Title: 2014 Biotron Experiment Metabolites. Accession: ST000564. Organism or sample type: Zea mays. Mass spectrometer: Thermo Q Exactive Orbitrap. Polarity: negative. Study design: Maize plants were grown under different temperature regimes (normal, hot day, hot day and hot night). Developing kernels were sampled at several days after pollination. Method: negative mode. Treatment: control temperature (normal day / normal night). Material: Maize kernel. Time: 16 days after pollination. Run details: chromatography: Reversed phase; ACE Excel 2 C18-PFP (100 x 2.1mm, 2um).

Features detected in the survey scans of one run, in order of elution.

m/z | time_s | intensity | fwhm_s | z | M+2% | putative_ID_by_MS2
309.1704 | 756 | 4.5e5 | 6 | 1 | - |
239.1289 | 763 | 5.9e5 | 6 | 1 | - |
311.1862 | 767 | 3.6e5 | 7 | 1 | - |
265.1471 | 767 | 1.2e7 | 8 | 1 | 4 |
333.1358 | 767 | 1.4e6 | 7 | 1 | 4 |
562.3125 | 771 | 5.0e5 | 6 | 1 | 9 |
293.1753 | 772 | 1.0e7 | 5 | 1 | 2 |
269.1308 | 772 | 1.1e6 | 21 | 1 | 2 |
361.1621 | 772 | 9.6e5 | 5 | 1 | 3 |
459.2039 | 772 | 3.9e5 | 5 | 1 | 7 |
315.2529 | 773 | 1.8e6 | 5 | 1 | 3 |
494.9674 | 775 | 3.6e5 | 10 | 1 | - |
476.2789 | 780 | 2.1e6 | 5 | 1 | 4 | LPE 18:2, C23H44NO7P [M-H]-
544.2665 | 780 | 3.5e5 | 5 | 1 | 7 |
723.3773 | 781 | 6.1e5 | 5 | 1 | 11 |
315.2527 | 784 | 1.7e6 | 6 | 1 | 2 |
476.2788 | 789 | 8.7e6 | 4 | 1 | 4 |
544.2678 | 789 | 1.4e6 | 4 | 1 | 6 |
612.2495 | 789 | 3.9e5 | 4 | 1 | 6 |
507.2706 | 790 | 1.9e6 | 7 | 1 | 5 |
309.1731 | 793 | 2.0e6 | 5 | 1 | - |
224.0925 | 796 | 2.6e6 | 6 | 1 | 1 |
564.3283 | 801 | 1.2e7 | 7 | 1 | 6 | LPC 18:2, C26H50NO7P [M+HCOO]-
632.3145 | 801 | 1.8e6 | 7 | 1 | 8 |
700.3048 | 802 | 5.4e5 | 7 | 1 | 9 |
353.2006 | 803 | 1.1e6 | 5 | 1 | 4 |
452.2781 | 803 | 3.4e5 | 5 | 1 | 5 |
194.0824 | 804 | 6.9e6 | 5 | 1 | 1 |
285.2066 | 807 | 3.6e5 | 6 | 1 | - |
397.2248 | 808 | 5.4e5 | 5 | 1 | 4 |
311.1679 | 812 | 7.7e5 | 12 | 1 | 4 |
452.2782 | 814 | 3.1e6 | 5 | 1 | 4 | LPE 16:0, C21H44NO7P [M-H]-
520.2643 | 814 | 5.4e5 | 5 | 1 | 4 |
483.2710 | 817 | 2.0e6 | 8 | 1 | - | LPG 16:0, C22H45O9P [M-H]-
277.1446 | 819 | 7.6e5 | 5 | 1 | 2 |
229.0099 | 820 | 9.3e5 | 5 | 1 | - |
561.3268 | 820 | 3.5e5 | 5 | 1 | 8 |
433.2364 | 823 | 1.6e6 | 14 | 1 | 4 |
313.2373 | 829 | 3.7e5 | 7 | 1 | - |
540.3319 | 830 | 5.8e6 | 8 | 1 | 6 |
